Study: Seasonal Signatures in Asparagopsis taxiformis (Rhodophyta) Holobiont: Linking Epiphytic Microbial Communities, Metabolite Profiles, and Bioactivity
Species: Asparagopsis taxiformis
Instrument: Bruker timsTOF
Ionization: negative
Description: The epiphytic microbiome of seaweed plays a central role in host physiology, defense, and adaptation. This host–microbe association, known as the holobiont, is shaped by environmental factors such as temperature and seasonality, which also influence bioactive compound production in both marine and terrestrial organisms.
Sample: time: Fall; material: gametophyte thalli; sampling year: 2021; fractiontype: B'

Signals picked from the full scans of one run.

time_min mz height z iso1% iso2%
7.54 844.8553 8.4e3 1 23 -
7.56 716.9434 4.7e4 1 24 -
7.56 796.8700 7.3e3 1 22 100
7.56 738.9253 6.9e3 1 29 -
7.56 752.9197 6.5e3 1 27 35
7.56 816.8685 4.5e3 1 36 -
7.56 280.8278 3.9e3 - - -
7.56 760.9080 3.8e3 - - -
7.64 473.2819 1.2e4 1 32 -
7.64 297.2434 1.1e4 1 20 -
7.64 345.2466 5.6e3 1 22 -
7.67 476.3410 3.8e3 - - -
7.71 876.8006 8.9e3 1 26 34
7.73 288.7784 4.6e3 - - -
7.75 768.8708 4.1e3 - - -
7.76 299.2017 3.1e4 1 23 -
7.76 289.1811 4.9e3 - - -
7.76 828.8782 4.5e3 - - -
7.76 714.9281 4.4e3 - - -
7.76 826.8792 4.1e3 - - -
7.80 289.0097 1.2e4 - - -
7.84 782.9308 9.2e3 1 24 36
7.84 746.9542 8.3e3 1 32 -
7.84 447.1376 5.7e3 - - -
7.84 874.8658 3.9e3 - - -
7.86 239.2018 9.2e3 - - -
7.86 609.0139 7.4e3 - - -
7.86 416.8856 4.6e3 - - -
7.88 233.1549 5.4e4 1 16 -
7.90 255.2331 4.2e4 1 17 -
7.98 227.2017 5.0e5 1 14 1
7.98 301.2171 4.5e3 - - -
8.02 441.0931 6.9e3 - - -
8.04 922.7483 4.3e3 - - -
8.04 920.7513 4.3e3 - - -
8.06 840.8236 5.1e4 1 21 -
8.06 876.7995 1.1e4 1 26 34
8.06 968.7359 4.9e3 - - -
8.07 277.2171 3.9e3 - - -
8.09 250.1448 2.9e4 1 16 -
8.11 486.9712 4.2e3 - - -
8.11 472.9552 4.2e3 - - -
8.11 474.9529 3.7e3 - - -
8.11 488.9686 3.6e3 - - -
8.13 347.0514 1.1e4 - - -
8.13 491.3227 3.4e3 - - -
8.17 431.6889 3.7e3 - - -
8.26 784.9466 4.5e3 - - -
8.28 205.1598 2.5e5 1 15 1
8.32 253.2174 1.5e5 1 17 -
8.34 732.8945 5.7e3 - - -
8.34 768.8714 3.5e3 - - -
8.37 291.1968 2.0e4 1 19 -
8.37 281.2488 1.1e4 1 20 -
8.40 210.8874 5.6e3 - - -
8.42 379.2756 2.8e4 1 27 -
8.42 184.8636 4.2e3 - - -
8.42 176.1444 3.7e3 - - -
8.42 303.2329 3.7e3 - - -
8.44 635.2811 1.3e4 1 35 -
8.47 241.2175 1.5e5 1 16 -
8.47 325.0810 7.6e3 - - -
8.47 327.0790 6.8e3 - - -
8.47 431.6890 5.7e3 - - -
8.47 429.6908 4.5e3 - - -
8.47 433.6868 3.7e3 - - -
8.49 872.8508 1.6e4 1 24 -
8.49 800.8968 8.4e3 1 22 69
8.49 764.9199 6.6e3 - - -
8.52 353.3064 2.4e4 1 24 -
8.52 908.8275 1.3e4 1 25 36
8.52 414.9063 8.9e3 - - -
8.52 1000.7627 5.3e3 1 22 -
8.54 279.2332 6.3e4 1 23 -
8.54 932.8711 3.5e3 - - -
8.57 331.0567 3.7e4 1 16 -
8.57 433.3324 4.8e3 - - -
8.61 329.2126 6.2e3 - - -
8.61 842.8388 3.6e3 - - -
8.63 301.2173 2.4e4 1 22 -
8.63 373.0670 1.5e4 1 17 -
8.66 566.9901 5.1e3 - - -
8.66 509.5992 4.9e3 - - -
8.66 511.5972 4.3e3 - - -
8.68 439.3062 1.2e4 1 30 -
8.68 484.3052 5.1e3 - - -
8.70 219.1391 6.3e3 - - -
8.70 734.9091 4.1e3 - - -
8.70 770.8854 3.9e3 - - -
8.72 465.3048 1.4e4 1 29 -
8.72 225.1133 3.6e3 - - -
8.74 307.1955 5.0e3 - - -
8.76 267.2330 3.6e4 1 21 -
8.76 352.3220 2.2e4 - - -
8.76 412.3429 1.5e4 1 29 -
8.76 351.2904 1.1e4 1 28 -
8.76 334.3114 4.2e3 - - -
8.76 641.0391 4.2e3 - - -
8.81 690.2830 1.2e4 1 30 -
8.81 429.2469 4.7e3 - - -
